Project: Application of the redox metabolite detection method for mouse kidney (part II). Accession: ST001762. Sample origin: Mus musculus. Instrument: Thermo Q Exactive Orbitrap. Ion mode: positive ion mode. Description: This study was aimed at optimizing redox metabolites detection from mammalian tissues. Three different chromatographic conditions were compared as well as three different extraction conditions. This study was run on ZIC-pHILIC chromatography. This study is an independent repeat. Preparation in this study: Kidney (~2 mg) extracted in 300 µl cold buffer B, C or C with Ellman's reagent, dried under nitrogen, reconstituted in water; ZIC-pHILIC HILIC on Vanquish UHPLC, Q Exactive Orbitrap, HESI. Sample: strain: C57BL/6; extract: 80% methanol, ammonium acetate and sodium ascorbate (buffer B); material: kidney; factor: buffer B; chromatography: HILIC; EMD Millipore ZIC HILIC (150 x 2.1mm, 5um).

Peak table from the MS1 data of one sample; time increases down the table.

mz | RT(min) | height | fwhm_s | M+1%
334.124 | 11.18 | 6.7e5 | 22 | -
347.167 | 11.18 | 6.1e5 | 15 | -
403.171 | 11.18 | 5.6e5 | 15 | -
766.064 | 11.18 | 4.6e5 | 13 | -
126.022 | 11.18 | 4.4e5 | 22 | -
307.150 | 11.18 | 4.1e5 | 19 | -
336.087 | 11.18 | 1.8e5 | 17 | -
749.105 | 11.18 | 1.8e5 | 9 | -
315.166 | 11.18 | 1.7e5 | 15 | -
114.066 | 11.18 | 1.6e5 | 9 | -
402.021 | 11.18 | 1.5e5 | 9 | -
232.129 | 11.18 | 1.4e5 | 11 | -
569.201 | 11.18 | 1.2e5 | 11 | -
286.080 | 11.18 | 1.1e5 | 13 | -
100.076 | 11.18 | 8.9e4 | 15 | -
247.165 | 11.22 | 2.7e5 | 17 | -
790.152 | 11.22 | 2.3e5 | 11 | -
90.091 | 11.22 | 2.1e5 | 30 | -
375.114 | 11.22 | 1.9e5 | 13 | -
293.170 | 11.22 | 1.8e5 | 15 | -
82.675 | 11.22 | 1.8e5 | 13 | -
290.146 | 11.22 | 1.7e5 | 13 | -
421.335 | 11.22 | 1.4e5 | 196 | -
82.674 | 11.22 | 1.3e5 | 13 | -
401.119 | 11.22 | 1.3e5 | 13 | -
104.093 | 11.22 | 1.1e5 | 13 | -
151.096 | 11.22 | 1.0e5 | 28 | -
86.060 | 11.22 | 9.7e4 | 22 | -
215.158 | 11.22 | 7.0e4 | 9 | -
104.102 | 11.26 | 8.1e5 | 22 | -
348.140 | 11.26 | 4.7e5 | 13 | -
227.115 | 11.26 | 2.3e5 | 11 | -
225.016 | 11.26 | 2.2e5 | 15 | -
339.058 | 11.26 | 1.8e5 | 13 | -
125.071 | 11.26 | 1.5e5 | 252 | -
317.146 | 11.26 | 1.2e5 | 15 | -
538.163 | 11.26 | 1.1e5 | 13 | -
229.058 | 11.26 | 8.5e4 | 9 | -
211.200 | 11.26 | 6.5e4 | 9 | -
261.155 | 11.29 | 5.1e5 | 15 | -
298.052 | 11.29 | 4.8e5 | 15 | -
187.000 | 11.29 | 3.9e5 | 19 | -
88.076 | 11.29 | 3.6e5 | 43 | -
234.144 | 11.29 | 3.3e5 | 19 | -
275.135 | 11.29 | 3.2e5 | 15 | -
243.026 | 11.29 | 2.8e5 | 13 | -
278.063 | 11.29 | 2.7e5 | 15 | -
471.059 | 11.29 | 2.6e5 | 17 | -
259.140 | 11.29 | 2.4e5 | 13 | -
606.132 | 11.29 | 2.4e5 | 11 | -
283.019 | 11.29 | 2.2e5 | 15 | -
127.039 | 11.29 | 2.1e5 | 13 | -
104.117 | 11.29 | 1.9e5 | 32 | -
301.150 | 11.29 | 1.4e5 | 9 | -
853.183 | 11.29 | 1.2e5 | 9 | -
278.099 | 11.29 | 1.2e5 | 9 | -
487.006 | 11.29 | 8.7e4 | 11 | -
483.015 | 11.33 | 9.9e5 | 17 | 12
106.111 | 11.33 | 8.5e5 | 24 | -
104.079 | 11.33 | 7.6e5 | 11 | -
105.113 | 11.33 | 7.1e5 | 28 | -
399.224 | 11.33 | 6.5e5 | 15 | 21
320.109 | 11.33 | 6.4e5 | 17 | 17
235.129 | 11.33 | 4.4e5 | 19 | -
392.166 | 11.33 | 3.5e5 | 17 | -
104.114 | 11.33 | 3.4e5 | 15 | -
104.097 | 11.33 | 2.9e5 | 11 | -
104.095 | 11.33 | 2.1e5 | 13 | -
352.117 | 11.33 | 1.9e5 | 11 | -
325.143 | 11.33 | 1.8e5 | 24 | -
342.091 | 11.33 | 1.5e5 | 13 | -
355.234 | 11.33 | 1.4e5 | 9 | -
84.044 | 11.33 | 1.3e5 | 13 | -
353.121 | 11.33 | 1.0e5 | 28 | -
104.111 | 11.36 | 9.4e5 | 32 | -
385.208 | 11.36 | 8.9e5 | 13 | 17
104.135 | 11.36 | 7.6e5 | 19 | -
669.162 | 11.36 | 6.9e5 | 11 | 32
104.112 | 11.36 | 6.1e5 | 20 | -
465.053 | 11.36 | 5.8e5 | 15 | -
128.071 | 11.36 | 5.3e5 | 22 | -
299.085 | 11.36 | 4.4e5 | 13 | -
399.144 | 11.36 | 3.5e5 | 52 | -
691.144 | 11.36 | 3.1e5 | 13 | -
104.118 | 11.36 | 2.9e5 | 17 | -
148.114 | 11.36 | 2.8e5 | 28 | -
306.129 | 11.36 | 2.4e5 | 15 | -
124.059 | 11.36 | 2.2e5 | 30 | -
537.600 | 11.36 | 2.0e5 | 17 | -
315.058 | 11.36 | 1.8e5 | 11 | -
734.568 | 11.36 | 1.7e5 | 9 | -
104.252 | 11.36 | 1.3e5 | 15 | -
120.055 | 11.36 | 8.8e4 | 13 | -
214.180 | 11.36 | 8.0e4 | 13 | -
145.097 | 11.40 | 9.7e5 | 17 | -
104.079 | 11.40 | 6.1e5 | 11 | -
249.144 | 11.40 | 3.7e5 | 17 | -
274.139 | 11.40 | 1.9e5 | 15 | -
244.071 | 11.40 | 1.6e5 | 17 | -
157.080 | 11.40 | 9.9e4 | 24 | -
260.197 | 11.40 | 9.5e4 | 19 | -
537.099 | 11.44 | 4.3e5 | 15 | -
263.087 | 11.44 | 2.9e5 | 15 | -
281.030 | 11.44 | 2.4e5 | 20 | -
416.202 | 11.44 | 1.8e5 | 13 | -
321.051 | 11.44 | 1.8e5 | 20 | -
297.123 | 11.44 | 1.7e5 | 13 | -
89.107 | 11.44 | 1.5e5 | 24 | -
392.056 | 11.44 | 1.4e5 | 9 | -
529.105 | 11.44 | 1.3e5 | 15 | -
123.040 | 11.44 | 1.3e5 | 48 | -
356.167 | 11.44 | 1.2e5 | 11 | -
281.021 | 11.44 | 1.0e5 | 13 | -
335.156 | 11.44 | 9.2e4 | 17 | -
103.991 | 11.44 | 7.7e4 | 11 | -
141.091 | 11.44 | 7.3e4 | 15 | -
90.055 | 11.44 | 7.2e4 | 15 | -
507.123 | 11.47 | 5.5e5 | 17 | 20
332.109 | 11.47 | 4.7e5 | 11 | -
349.083 | 11.47 | 1.9e5 | 11 | -
385.015 | 11.47 | 1.8e5 | 22 | -
200.164 | 11.47 | 1.7e5 | 478 | -
553.168 | 11.47 | 1.6e5 | 15 | -
346.126 | 11.47 | 1.3e5 | 11 | -
384.093 | 11.47 | 1.3e5 | 9 | -
544.457 | 11.47 | 1.3e5 | 96 | -
447.347 | 11.47 | 1.2e5 | 92 | -
378.998 | 11.47 | 1.2e5 | 15 | -
273.119 | 11.47 | 1.0e5 | 11 | -
402.162 | 11.47 | 9.3e4 | 15 | -
369.213 | 11.47 | 8.4e4 | 9 | -
213.160 | 11.47 | 8.2e4 | 9 | -
104.223 | 11.47 | 7.9e4 | 9 | -
746.219 | 11.49 | 1.8e5 | 22 | -
292.114 | 11.51 | 9.8e5 | 13 | -
192.050 | 11.51 | 8.8e5 | 15 | -
405.127 | 11.51 | 4.0e5 | 17 | 14
307.161 | 11.51 | 3.0e5 | 15 | -
104.115 | 11.51 | 2.3e5 | 15 | -
314.095 | 11.51 | 2.2e5 | 13 | -
306.093 | 11.51 | 2.0e5 | 15 | -
182.084 | 11.51 | 1.4e5 | 30 | -
189.135 | 11.51 | 1.4e5 | 26 | -
343.033 | 11.51 | 1.1e5 | 22 | -
328.075 | 11.51 | 1.1e5 | 11 | -
128.107 | 11.51 | 1.0e5 | 50 | -
169.122 | 11.51 | 8.4e4 | 9 | -
333.084 | 11.54 | 4.5e5 | 13 | -
287.038 | 11.54 | 3.1e5 | 24 | -
355.019 | 11.54 | 2.4e5 | 13 | -
350.119 | 11.54 | 1.3e5 | 13 | -
251.185 | 11.54 | 1.3e5 | 142 | -
372.101 | 11.54 | 1.2e5 | 9 | -
322.047 | 11.54 | 1.1e5 | 24 | -
413.239 | 11.54 | 1.1e5 | 9 | -
575.151 | 11.54 | 1.1e5 | 9 | -
100.076 | 11.54 | 6.7e4 | 133 | -
262.139 | 11.58 | 1.1e6 | 20 | 14
287.135 | 11.58 | 9.6e5 | 17 | 10
261.037 | 11.58 | 7.6e5 | 15 | -
146.165 | 11.58 | 7.3e5 | 33 | -
269.116 | 11.58 | 3.1e5 | 17 | -
213.084 | 11.58 | 2.2e5 | 13 | -
365.160 | 11.58 | 1.2e5 | 11 | -
229.058 | 11.58 | 8.9e4 | 11 | -
336.139 | 11.58 | 8.4e4 | 20 | -
252.159 | 11.58 | 7.6e4 | 218 | -
505.196 | 11.58 | 6.5e4 | 13 | -
746.302 | 11.62 | 2.0e5 | 16 | -
164.930 | 11.62 | 1.2e5 | 17 | -
168.990 | 11.62 | 9.6e4 | 11 | -
746.135 | 11.62 | 8.4e4 | 17 | -
239.148 | 11.62 | 6.5e4 | 22 | -
290.146 | 11.65 | 7.3e5 | 15 | -
142.948 | 11.65 | 3.6e5 | 22 | -
689.050 | 11.65 | 2.0e5 | 9 | -
746.552 | 11.65 | 1.4e5 | 21 | -
333.140 | 11.65 | 8.8e4 | 35 | -
262.906 | 11.65 | 8.5e4 | 11 | -
186.149 | 11.65 | 8.1e4 | 24 | -
164.008 | 11.65 | 7.8e4 | 46 | -
345.126 | 11.65 | 6.5e4 | 11 | -
177.958 | 11.65 | 6.4e4 | 13 | -
265.111 | 11.69 | 1.0e6 | 41 | -
304.161 | 11.69 | 7.3e5 | 15 | -
247.140 | 11.69 | 5.8e5 | 15 | 12
172.116 | 11.69 | 1.4e5 | 142 | -
122.071 | 11.69 | 1.2e5 | 33 | -
204.087 | 11.69 | 9.1e4 | 59 | -
276.155 | 11.72 | 2.3e5 | 15 | -
436.342 | 11.72 | 7.7e4 | 144 | -
86.060 | 11.72 | 6.7e4 | 100 | -
486.202 | 11.76 | 6.1e5 | 15 | 19
657.124 | 11.76 | 2.8e5 | 15 | 28
176.147 | 11.76 | 2.7e5 | 20 | 21
590.090 | 11.76 | 2.2e5 | 15 | -
132.102 | 11.76 | 2.2e5 | 30 | -
688.972 | 11.76 | 1.3e5 | 13 | -
266.115 | 11.76 | 1.3e5 | 39 | -
363.023 | 11.76 | 1.0e5 | 20 | -
993.505 | 11.76 | 9.4e4 | 22 | -
300.192 | 11.76 | 8.6e4 | 24 | -
689.280 | 11.76 | 8.3e4 | 9 | -
711.127 | 11.80 | 6.2e5 | 13 | 27
669.079 | 11.80 | 4.6e5 | 15 | 30
263.087 | 11.80 | 4.0e5 | 13 | -
484.277 | 11.80 | 4.0e5 | 17 | 23
733.109 | 11.80 | 4.0e5 | 13 | 26
249.071 | 11.80 | 2.7e5 | 13 | -
307.124 | 11.80 | 2.4e5 | 17 | -
621.068 | 11.80 | 1.8e5 | 41 | -
755.091 | 11.80 | 1.8e5 | 17 | -
689.210 | 11.80 | 1.7e5 | 26 | -
221.149 | 11.80 | 1.7e5 | 17 | -
484.117 | 11.80 | 1.6e5 | 15 | -
292.042 | 11.80 | 1.4e5 | 15 | -
749.078 | 11.80 | 1.4e5 | 13 | -
689.127 | 11.80 | 1.4e5 | 20 | -
338.156 | 11.80 | 1.3e5 | 11 | -
309.094 | 11.80 | 1.2e5 | 17 | -
993.707 | 11.80 | 9.4e4 | 31 | -
619.166 | 11.80 | 8.6e4 | 11 | -
462.194 | 11.80 | 7.8e4 | 13 | -
257.153 | 11.80 | 7.7e4 | 9 | -
326.056 | 11.80 | 7.3e4 | 9 | -
114.066 | 11.83 | 8.7e5 | 9 | -
710.078 | 11.83 | 7.5e5 | 44 | -
709.792 | 11.83 | 6.1e5 | 33 | -
710.221 | 11.83 | 5.9e5 | 39 | -
162.076 | 11.83 | 5.0e5 | 13 | -
137.046 | 11.83 | 4.6e5 | 28 | -
308.081 | 11.83 | 4.3e5 | 11 | 38
621.445 | 11.83 | 4.2e5 | 39 | -
621.695 | 11.83 | 3.6e5 | 28 | -
651.113 | 11.83 | 3.3e5 | 15 | 28
337.171 | 11.83 | 3.2e5 | 20 | -
147.113 | 11.83 | 2.9e5 | 11 | -
828.090 | 11.83 | 2.8e5 | 35 | -
262.050 | 11.83 | 2.2e5 | 20 | -
90.055 | 11.83 | 2.2e5 | 13 | -
684.256 | 11.83 | 1.9e5 | 17 | -
276.119 | 11.83 | 1.4e5 | 11 | -
234.108 | 11.83 | 1.4e5 | 17 | -
613.200 | 11.83 | 1.4e5 | 11 | -
116.071 | 11.83 | 1.4e5 | 22 | -
188.176 | 11.83 | 1.2e5 | 72 | -
219.134 | 11.83 | 1.2e5 | 15 | -
314.075 | 11.83 | 1.1e5 | 15 | -
144.065 | 11.83 | 1.0e5 | 22 | -
734.570 | 11.83 | 1.0e5 | 24 | -
180.087 | 11.83 | 9.1e4 | 33 | -
226.180 | 11.83 | 8.6e4 | 343 | -
397.165 | 11.83 | 8.0e4 | 20 | -
143.081 | 11.83 | 7.5e4 | 24 | -
98.984 | 11.83 | 7.5e4 | 20 | -
385.005 | 11.83 | 7.5e4 | 20 | -
208.191 | 11.83 | 7.4e4 | 81 | -
704.578 | 11.83 | 7.4e4 | 20 | -
139.050 | 11.83 | 7.3e4 | 302 | -
152.057 | 11.83 | 7.1e4 | 50 | -
310.087 | 11.83 | 7.0e4 | 13 | -
335.043 | 11.83 | 6.8e4 | 11 | -
120.065 | 11.83 | 6.8e4 | 17 | -
89.060 | 11.83 | 6.3e4 | 22 | -
336.087 | 11.87 | 2.6e5 | 11 | -
278.572 | 11.87 | 1.7e5 | 15 | -
621.820 | 11.87 | 1.2e5 | 33 | -
487.156 | 11.91 | 2.0e5 | 15 | -
278.862 | 11.91 | 8.6e4 | 9 | -
388.109 | 11.91 | 7.5e4 | 9 | -
621.319 | 11.94 | 4.9e5 | 41 | -
142.938 | 11.94 | 4.2e5 | 17 | -
828.424 | 11.94 | 2.1e5 | 37 | -
262.887 | 11.94 | 1.4e5 | 15 | -
746.468 | 11.94 | 1.1e5 | 26 | -
689.047 | 11.94 | 9.5e4 | 13 | -
218.975 | 11.94 | 7.3e4 | 13 | -
664.786 | 11.94 | 6.7e4 | 24 | -
340.268 | 11.94 | 6.6e4 | 79 | -
517.430 | 11.94 | 6.4e4 | 70 | -
556.138 | 11.98 | 1.1e6 | 17 | 23
709.935 | 11.98 | 7.8e5 | 41 | -
284.197 | 11.98 | 2.6e5 | 94 | -
827.923 | 11.98 | 2.3e5 | 37 | 122
302.146 | 11.98 | 1.7e5 | 15 | -
320.109 | 11.98 | 1.6e5 | 13 | -
164.920 | 11.98 | 1.6e5 | 15 | -
304.079 | 11.98 | 1.5e5 | 17 | -
338.030 | 11.98 | 1.0e5 | 13 | -
464.374 | 11.98 | 8.9e4 | 142 | -
238.155 | 11.98 | 8.1e4 | 31 | -
828.760 | 11.98 | 7.6e4 | 9 | -
204.147 | 11.98 | 7.5e4 | 20 | -
257.153 | 11.98 | 6.9e4 | 11 | -
395.192 | 11.98 | 6.6e4 | 11 | -
416.225 | 11.98 | 6.5e4 | 9 | -
621.570 | 12.02 | 3.2e5 | 37 | -
466.014 | 12.02 | 2.1e5 | 17 | -
578.120 | 12.02 | 1.7e5 | 15 | -
215.016 | 12.02 | 1.7e5 | 15 | -
327.097 | 12.02 | 6.8e4 | 13 | -
621.194 | 12.05 | 3.6e5 | 39 | -
413.203 | 12.05 | 6.8e4 | 13 | -
710.365 | 12.09 | 4.1e5 | 37 | -
709.649 | 12.09 | 2.2e5 | 39 | 50
710.508 | 12.09 | 2.1e5 | 31 | -
828.591 | 12.09 | 1.2e5 | 33 | -
407.269 | 12.09 | 1.0e5 | 127 | -
399.251 | 12.09 | 7.8e4 | 148 | -
221.003 | 12.09 | 7.5e4 | 11 | -
234.108 | 12.09 | 6.4e4 | 22 | -
287.038 | 12.12 | 7.9e4 | 46 | -
301.152 | 12.16 | 2.7e5 | 20 | -
203.052 | 12.16 | 1.2e5 | 33 | -
240.170 | 12.16 | 1.0e5 | 28 | -
180.904 | 12.16 | 7.1e4 | 15 | -
640.045 | 12.20 | 1.0e5 | 15 | -
376.124 | 12.20 | 6.7e4 | 17 | -
606.085 | 12.23 | 2.9e5 | 15 | 20
464.082 | 12.23 | 2.4e5 | 15 | 20
628.067 | 12.23 | 1.1e5 | 15 | -
189.123 | 12.23 | 9.9e4 | 72 | -
262.907 | 12.23 | 8.9e4 | 42 | -
375.224 | 12.27 | 4.3e5 | 17 | 17
261.121 | 12.27 | 7.7e4 | 118 | -
689.049 | 12.27 | 7.2e4 | 20 | -
411.187 | 12.31 | 4.9e5 | 15 | 21
415.219 | 12.31 | 1.7e5 | 15 | -
116.107 | 12.31 | 1.1e5 | 42 | -
400.145 | 12.34 | 1.3e5 | 15 | -
406.145 | 12.34 | 1.1e5 | 13 | -
218.150 | 12.34 | 7.4e4 | 15 | -
188.115 | 12.38 | 5.8e5 | 9 | -
429.198 | 12.38 | 4.8e5 | 15 | 21
142.948 | 12.38 | 4.5e5 | 124 | -
234.077 | 12.38 | 2.6e5 | 85 | -
205.154 | 12.38 | 1.5e5 | 33 | -
220.925 | 12.38 | 1.3e5 | 122 | -
451.180 | 12.38 | 1.0e5 | 13 | -
311.164 | 12.38 | 9.6e4 | 159 | -
214.180 | 12.38 | 9.2e4 | 323 | -
764.184 | 12.38 | 8.7e4 | 11 | -
307.083 | 12.38 | 8.1e4 | 9 | -
234.918 | 12.38 | 7.3e4 | 31 | -
144.138 | 12.38 | 7.0e4 | 129 | -
118.086 | 12.42 | 8.2e5 | 11 | -
371.604 | 12.42 | 4.2e5 | 13 | 33
742.202 | 12.42 | 2.7e5 | 15 | 30
296.066 | 12.42 | 2.7e5 | 11 | -
250.051 | 12.42 | 2.1e5 | 35 | -
204.123 | 12.42 | 1.7e5 | 13 | -
160.133 | 12.42 | 8.0e4 | 15 | -
291.070 | 12.42 | 7.0e4 | 9 | -
627.201 | 12.45 | 4.0e5 | 17 | 24
649.183 | 12.49 | 7.0e4 | 13 | -
164.930 | 12.53 | 2.7e5 | 120 | -
112.087 | 12.56 | 3.7e5 | 33 | -
228.196 | 12.56 | 2.8e5 | 500 | -
879.152 | 12.56 | 1.5e5 | 31 | -
488.395 | 12.56 | 1.2e5 | 173 | -
177.958 | 12.56 | 6.6e4 | 46 | -
172.169 | 12.56 | 6.3e4 | 52 | -
341.003 | 12.60 | 1.3e5 | 20 | -
468.209 | 12.60 | 1.1e5 | 11 | -
498.220 | 12.60 | 7.6e4 | 13 | -
976.724 | 12.60 | 7.3e4 | 20 | -
878.852 | 12.63 | 3.3e5 | 26 | -
879.052 | 12.63 | 2.3e5 | 20 | -
976.168 | 12.63 | 2.1e5 | 39 | -
975.945 | 12.63 | 1.5e5 | 24 | 177
306.075 | 12.63 | 9.7e4 | 15 | -
746.549 | 12.65 | 7.3e4 | 27 | -
878.951 | 12.67 | 2.6e5 | 37 | -
246.181 | 12.67 | 1.2e5 | 26 | -
209.128 | 12.67 | 8.4e4 | 20 | -
675.964 | 12.71 | 1.2e5 | 11 | -
878.350 | 12.71 | 1.1e5 | 15 | -
676.502 | 12.71 | 1.1e5 | 17 | -
976.612 | 12.71 | 1.0e5 | 26 | -
77.042 | 12.71 | 8.0e4 | 26 | -
732.294 | 12.74 | 9.9e5 | 31 | 84
732.211 | 12.74 | 7.5e5 | 26 | 161
743.049 | 12.74 | 7.0e5 | 31 | -
798.683 | 12.74 | 6.3e5 | 26 | -
163.108 | 12.74 | 6.0e5 | 24 | -
732.711 | 12.74 | 5.4e5 | 31 | -
732.794 | 12.74 | 4.4e5 | 24 | -
676.118 | 12.74 | 4.2e5 | 11 | -
676.195 | 12.74 | 4.1e5 | 24 | -
878.651 | 12.74 | 4.0e5 | 26 | -
676.349 | 12.74 | 3.5e5 | 17 | -
798.593 | 12.74 | 3.2e5 | 24 | 21
878.551 | 12.74 | 3.0e5 | 28 | -
676.041 | 12.74 | 2.9e5 | 20 | -
799.411 | 12.74 | 2.9e5 | 13 | -
676.272 | 12.74 | 2.8e5 | 35 | -
130.086 | 12.74 | 2.3e5 | 26 | -
891.457 | 12.74 | 2.2e5 | 33 | -
878.451 | 12.74 | 2.2e5 | 24 | -
810.234 | 12.74 | 2.1e5 | 11 | -
